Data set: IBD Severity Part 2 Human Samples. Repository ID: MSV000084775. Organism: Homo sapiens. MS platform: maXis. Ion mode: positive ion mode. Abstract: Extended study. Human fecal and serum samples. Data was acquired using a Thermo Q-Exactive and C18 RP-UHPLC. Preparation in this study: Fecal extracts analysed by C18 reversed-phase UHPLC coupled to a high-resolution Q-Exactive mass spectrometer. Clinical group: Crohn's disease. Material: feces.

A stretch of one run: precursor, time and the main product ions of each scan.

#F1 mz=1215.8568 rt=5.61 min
823.5390 [100] 824.5438 [50] 825.5446 [13] 841.5496 [5]

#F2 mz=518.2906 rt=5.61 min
395.2255 [17] 396.2295 [6] 413.2377 [64] 414.2369 [14] 415.2425 [5] 431.2466 [100]
432.2502 [24] 433.2533 [5] 449.2585 [87] 450.2625 [23] 451.2634 [5] 467.2684 [48]
468.2720 [10] 483.3949 [5] 495.2617 [11]

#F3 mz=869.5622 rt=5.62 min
473.2444 [8] 474.2389 [5] 805.5309 [7] 823.5387 [100] 824.5426 [55] 825.5453 [15]
826.5500 [5]

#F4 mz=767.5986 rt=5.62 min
339.2688 [14] 357.2790 [100] 358.2844 [23] 359.2847 [5] 375.2894 [14]

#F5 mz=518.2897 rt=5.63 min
395.2278 [26] 396.2283 [6] 413.2358 [76] 414.2379 [19] 415.2445 [5] 431.2473 [100]
432.2511 [30] 449.2579 [80] 450.2599 [25] 451.2655 [7] 467.2692 [36] 468.2720 [14]
495.2658 [7]

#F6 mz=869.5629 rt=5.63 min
357.2823 [5] 431.2469 [5] 437.2646 [11] 473.2404 [6] 475.2399 [7] 805.5243 [6]
823.5400 [100] 824.5422 [48] 825.5430 [20] 826.5431 [6]

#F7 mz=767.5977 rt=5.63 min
215.1778 [4] 219.1777 [5] 275.1974 [5] 339.2688 [14] 355.2581 [4] 357.2798 [100]
358.2831 [42] 375.2887 [20]

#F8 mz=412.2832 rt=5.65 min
121.1015 [12] 135.1144 [11] 163.1505 [14] 247.1791 [9] 275.1992 [13] 311.1633 [10]
339.2672 [10] 355.2489 [11] 357.2785 [100]

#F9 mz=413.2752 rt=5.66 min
79.0539 [31] 93.0683 [35] 107.0855 [81] 119.0856 [73] 133.1024 [34] 135.1181 [96]
147.1211 [53] 149.1329 [65] 161.1338 [61] 207.0080 [30] 229.1632 [33] 247.1670 [35]
261.1855 [32] 339.2717 [43] 340.2044 [27] 357.2779 [100] 411.2209 [72]

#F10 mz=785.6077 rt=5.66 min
309.2578 [19] 310.2588 [4] 337.2539 [11] 339.2678 [9] 340.2717 [4] 355.2658 [27]
356.2679 [5] 357.2811 [100] 358.2839 [31] 373.2729 [57] 374.2804 [14] 375.2866 [16]
391.2845 [28] 392.3013 [8]

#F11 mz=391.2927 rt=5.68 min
81.0704 [17] 95.0853 [20] 105.0690 [23] 107.0868 [30] 109.1021 [17] 119.0843 [13]
121.1017 [15] 131.0849 [15] 133.0998 [21] 135.1187 [13] 145.1014 [100] 146.1043 [18]
147.1173 [32] 149.1334 [31] 157.1004 [14] 159.1191 [12] 161.1330 [15] 171.1149 [15]
185.1337 [22] 199.1507 [37] 201.1638 [21] 213.1646 [28] 215.1793 [31] 227.1809 [17]
309.2581 [69] 310.2635 [18] 337.2551 [21] 355.2627 [26]

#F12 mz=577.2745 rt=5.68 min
135.1160 [9] 149.1321 [4] 172.9402 [9] 287.0080 [5] 331.0522 [5] 397.2414 [38]
398.2424 [5] 413.2440 [4] 415.2549 [47] 416.2547 [10] 417.1246 [5] 431.1401 [4]
433.2642 [50] 434.2617 [9] 495.2078 [100] 496.2105 [26] 497.2111 [14] 513.2197 [98]
514.2241 [29] 515.2191 [11] 531.2329 [16] 532.2416 [7]

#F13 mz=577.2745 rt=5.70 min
109.1022 [5] 123.1150 [4] 163.1473 [4] 323.0532 [5] 323.1678 [5] 349.0633 [12]
397.2418 [37] 398.2544 [9] 415.2535 [80] 416.2549 [20] 431.1440 [6] 433.2628 [33]
434.2633 [9] 495.2088 [85] 496.2121 [26] 497.2047 [6] 513.2200 [100] 514.2245 [24]
515.2126 [7] 531.2247 [6]

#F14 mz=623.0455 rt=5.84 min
269.9353 [5] 289.9475 [7] 311.9521 [4] 331.9555 [7] 351.9612 [4] 352.9400 [7]
353.9577 [7] 391.9782 [4] 393.9693 [19] 395.9661 [4] 413.9770 [8] 415.9738 [13]
455.9872 [18] 457.9845 [6] 475.9849 [14] 477.0018 [5] 477.9905 [46] 540.0067 [100]
541.0101 [12] 558.0168 [34] 559.0204 [4]

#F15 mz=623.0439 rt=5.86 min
289.9392 [6] 331.9556 [13] 333.9529 [7] 351.9633 [7] 353.9495 [7] 373.9671 [5]
393.9726 [23] 394.9754 [6] 413.9797 [18] 415.9764 [13] 455.9865 [20] 457.9842 [5]
475.9949 [25] 477.9901 [35] 540.0062 [100] 541.0087 [14] 558.0166 [33] 559.0186 [6]
602.0238 [5]

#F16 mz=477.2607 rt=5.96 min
95.0871 [9] 149.1316 [5] 249.1859 [5] 257.1144 [6] 285.0736 [5] 341.1778 [7]
357.2834 [6] 357.3809 [5] 395.2256 [31] 396.2300 [11] 413.2367 [70] 414.2466 [18]
415.2339 [7] 415.2805 [26] 416.2911 [13] 419.2575 [10] 422.2287 [6] 431.2472 [94]
431.7486 [9] 432.2510 [77] 433.2660 [7] 435.2534 [6] 437.2660 [14] 438.2726 [8]
449.2573 [100] 450.2652 [38] 467.2658 [33] 468.2713 [10]

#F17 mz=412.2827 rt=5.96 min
135.1180 [6] 147.1183 [4] 161.1342 [4] 163.1468 [4] 215.1799 [8] 221.1544 [5]
243.2117 [7] 247.1711 [4] 321.2578 [4] 339.2662 [6] 357.2786 [100] 358.2847 [18]
395.2259 [7]

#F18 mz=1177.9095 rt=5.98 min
357.2795 [67] 358.2825 [17] 375.2902 [34] 376.2936 [9] 393.3003 [6] 767.5820 [10]
768.5854 [5] 785.5929 [100] 786.5966 [53] 787.5999 [15]

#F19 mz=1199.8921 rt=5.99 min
415.2825 [63] 416.2860 [16] 433.2935 [10] 807.5745 [100] 808.5782 [52] 809.5814 [15]

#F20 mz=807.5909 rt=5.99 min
357.2795 [13] 415.2823 [100] 416.2860 [27] 433.2933 [15] 608.4202 [5] 608.9211 [4]

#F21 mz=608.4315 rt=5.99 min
339.2685 [5] 357.2788 [100] 358.2832 [25] 403.2685 [5] 412.2737 [9] 412.7756 [5]
421.2790 [6] 431.2461 [5] 449.2581 [7] 467.2703 [5] 599.4125 [4]

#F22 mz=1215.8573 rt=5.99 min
823.5392 [100] 824.5434 [49] 825.5460 [14] 829.5571 [6]

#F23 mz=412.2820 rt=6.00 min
147.1168 [8] 149.1339 [5] 189.1638 [4] 195.1383 [6] 221.1543 [6] 247.1721 [5]
261.1831 [6] 275.2009 [6] 339.2674 [5] 357.2790 [100] 358.2828 [27] 395.2257 [6]

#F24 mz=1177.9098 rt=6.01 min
357.2796 [82] 358.2829 [20] 375.2902 [42] 376.2933 [10] 393.3009 [7] 767.5827 [10]
768.5868 [5] 785.5931 [100] 786.5963 [52] 787.5989 [15]

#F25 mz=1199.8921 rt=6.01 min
415.2821 [83] 416.2863 [20] 433.2928 [13] 807.5748 [100] 808.5784 [53] 809.5825 [15]

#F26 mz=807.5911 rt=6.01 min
357.2797 [11] 415.2823 [100] 416.2859 [27] 417.2883 [4] 433.2928 [15] 434.2962 [4]
608.4193 [5] 608.9205 [5]

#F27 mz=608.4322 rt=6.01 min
339.2691 [6] 357.2797 [100] 358.2827 [27] 359.2857 [4] 403.2672 [8] 412.2745 [10]
412.7742 [4] 421.2788 [5] 431.2477 [5] 449.2595 [7] 467.2676 [5] 599.4132 [4]

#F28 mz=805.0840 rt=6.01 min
413.2669 [5] 415.2823 [100] 416.2862 [19] 433.2936 [17] 608.4202 [24] 608.9203 [16]
609.4235 [9]

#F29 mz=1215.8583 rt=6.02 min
823.5400 [100] 824.5436 [49] 825.5459 [13] 829.5543 [8]

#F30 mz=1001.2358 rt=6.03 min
608.4200 [100] 608.9203 [88] 609.4239 [36] 609.9280 [11] 804.5690 [21] 805.0710 [13]
805.5685 [8] 823.5349 [5]

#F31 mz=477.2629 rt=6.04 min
149.1349 [8] 161.1327 [4] 247.1741 [4] 357.2844 [4] 395.2245 [21] 396.2309 [5]
413.2371 [34] 414.2348 [6] 415.2434 [7] 415.2794 [21] 416.2797 [6] 419.2529 [4]
431.2483 [100] 432.2478 [31] 433.2517 [8] 437.2657 [10] 438.2720 [7] 449.2564 [58]
450.2609 [29] 467.2675 [40] 469.2684 [6] 474.3347 [6]

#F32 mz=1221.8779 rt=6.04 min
357.2798 [15] 375.2922 [10] 632.4077 [6] 785.5874 [10] 787.6108 [5] 808.6210 [4]
823.5335 [13] 824.5425 [41] 825.5468 [46] 826.5577 [12] 827.5402 [12] 828.5342 [6]
829.5580 [100] 829.6467 [5] 830.5628 [58] 831.5740 [18] 832.5662 [6]

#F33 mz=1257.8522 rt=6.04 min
415.2773 [4] 473.2403 [100] 473.3205 [5] 474.2505 [15] 475.2420 [41] 476.2357 [10]
823.5522 [4] 843.0167 [4] 843.5194 [4] 865.5317 [40] 866.5397 [27] 867.5302 [15]
868.5300 [7]

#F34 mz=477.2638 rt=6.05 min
275.2026 [6] 395.2308 [28] 401.2581 [5] 413.2385 [61] 414.2410 [38] 415.2827 [24]
416.2865 [10] 419.2632 [13] 422.2375 [6] 429.2304 [6] 431.2496 [100] 432.2523 [32]
433.2580 [7] 435.2467 [6] 438.2716 [6] 449.2562 [71] 450.2610 [28] 453.2507 [5]
467.2693 [22] 468.2657 [7]

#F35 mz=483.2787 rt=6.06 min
105.0713 [5] 275.2067 [5] 300.2572 [5] 357.2735 [6] 405.2513 [4] 431.2508 [14]
437.2639 [100] 438.2681 [31]

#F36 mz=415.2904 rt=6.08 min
83.0885 [35] 120.0895 [47] 135.1138 [36] 136.1151 [35] 145.1052 [46] 147.1153 [65]
149.1335 [50] 201.1621 [41] 215.1827 [100] 298.0317 [37] 306.2091 [38] 337.2118 [40]
374.2261 [40] 395.2282 [58] 413.2723 [52]

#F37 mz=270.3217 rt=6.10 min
102.1280 [20] 143.0967 [7] 184.2063 [25] 186.2218 [100] 187.2278 [24]

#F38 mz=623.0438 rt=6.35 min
125.9911 [5] 287.9455 [4] 289.9438 [7] 311.9498 [4] 331.9507 [9] 333.9482 [5]
353.9595 [5] 373.9616 [8] 391.9737 [5] 393.9727 [19] 413.9814 [11] 415.9742 [16]
455.9893 [20] 457.9869 [7] 475.9931 [21] 477.9882 [38] 478.9839 [9] 540.0068 [100]
541.0058 [10] 558.0168 [29] 559.0209 [7]

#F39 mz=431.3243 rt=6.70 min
90.9775 [9] 109.0652 [6] 109.1017 [10] 117.0685 [7] 121.1002 [44] 131.0868 [6]
133.0988 [6] 135.1200 [12] 143.0883 [7] 145.1013 [29] 147.1161 [21] 151.0765 [7]
157.1011 [38] 159.1166 [17] 171.1172 [17] 173.1281 [7] 175.1129 [13] 182.9470 [7]
197.1342 [9] 225.1582 [7] 253.1941 [100] 254.2004 [24] 255.2078 [7] 271.2061 [88]
272.2137 [17] 273.2214 [14] 355.2639 [11] 413.3067 [16]

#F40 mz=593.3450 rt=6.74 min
180.1004 [50] 301.1559 [100] 302.1547 [33] 303.1665 [10]

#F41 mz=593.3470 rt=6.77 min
180.1020 [43] 181.1067 [9] 301.1545 [100] 302.1578 [29] 303.1694 [7]

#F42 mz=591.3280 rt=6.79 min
180.1036 [27] 181.1066 [8] 301.1557 [100] 302.1594 [18] 303.1689 [10] 466.2277 [5]

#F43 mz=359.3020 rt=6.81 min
67.0550 [8] 79.0538 [14] 81.0704 [45] 90.9745 [12] 91.0549 [10] 93.0703 [38]
95.0856 [49] 96.0907 [11] 105.0717 [14] 107.0858 [58] 109.1016 [34] 119.0883 [10]
121.1012 [73] 123.1172 [27] 133.1009 [17] 135.1171 [100] 147.1166 [38] 149.1335 [55]
151.1130 [17] 159.1187 [11] 161.1360 [14] 163.1109 [9] 163.1478 [25] 177.1646 [8]
187.1506 [9] 191.1414 [8] 195.1375 [18] 205.1601 [9]

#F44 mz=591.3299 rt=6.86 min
180.1031 [32] 301.1559 [100] 302.1585 [25] 303.1694 [17] 466.2324 [10]

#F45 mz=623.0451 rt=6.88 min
269.9403 [7] 331.9581 [8] 351.9603 [5] 353.9584 [6] 373.9599 [5] 393.9691 [26]
413.9758 [7] 415.9706 [15] 455.9844 [21] 457.9873 [5] 475.9941 [19] 476.9910 [6]
477.9901 [33] 494.0003 [5] 540.0062 [100] 541.0142 [15] 558.0186 [27]

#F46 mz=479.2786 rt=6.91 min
93.0662 [4] 175.1479 [4] 193.0840 [5] 239.1322 [25] 240.1306 [4] 257.1431 [54]
275.1533 [100] 276.1569 [7] 293.1634 [19] 397.2386 [6] 415.2585 [7] 421.2679 [4]
433.2592 [12] 434.2704 [5] 451.2676 [11]

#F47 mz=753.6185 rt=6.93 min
135.1166 [5] 149.1322 [9] 163.1478 [8] 177.1636 [5] 195.1377 [8] 209.1542 [7]
245.2271 [4] 249.1860 [7] 263.2000 [5] 323.2733 [10] 341.2838 [19] 342.2878 [5]
359.2946 [100] 360.2986 [28]

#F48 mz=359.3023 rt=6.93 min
81.0699 [46] 91.0538 [12] 93.0699 [43] 95.0861 [58] 105.0703 [20] 107.0852 [76]
109.1014 [73] 119.0864 [27] 121.1020 [62] 123.1166 [22] 133.1010 [34] 135.1166 [100]
136.1212 [12] 145.0992 [16] 147.1169 [28] 149.1324 [81] 153.0916 [12] 159.1197 [12]
161.1324 [21] 163.1484 [33] 175.1466 [19] 177.1282 [13] 177.1644 [20] 187.1484 [17]
195.1364 [22] 203.1815 [21] 257.1410 [12] 263.2003 [12]

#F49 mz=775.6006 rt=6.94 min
359.2949 [12] 399.2874 [100] 400.2890 [28] 401.2946 [5] 756.5290 [4] 773.5364 [6]

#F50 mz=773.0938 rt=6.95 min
359.2936 [18] 399.2869 [100] 400.2902 [24] 755.5226 [5]

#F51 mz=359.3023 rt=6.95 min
67.0537 [16] 79.0546 [15] 81.0706 [30] 91.0557 [21] 93.0701 [62] 95.0858 [100]
105.0698 [10] 107.0852 [73] 109.1011 [41] 119.0854 [25] 121.1016 [68] 122.1063 [11]
131.0878 [11] 133.1008 [23] 135.1169 [68] 136.1214 [11] 145.1025 [17] 147.1166 [16]
149.1325 [59] 151.1132 [15] 159.1186 [10] 163.1482 [30] 175.1498 [13] 177.1293 [13]
177.1638 [18] 187.1480 [19] 257.1421 [10] 275.1494 [14]
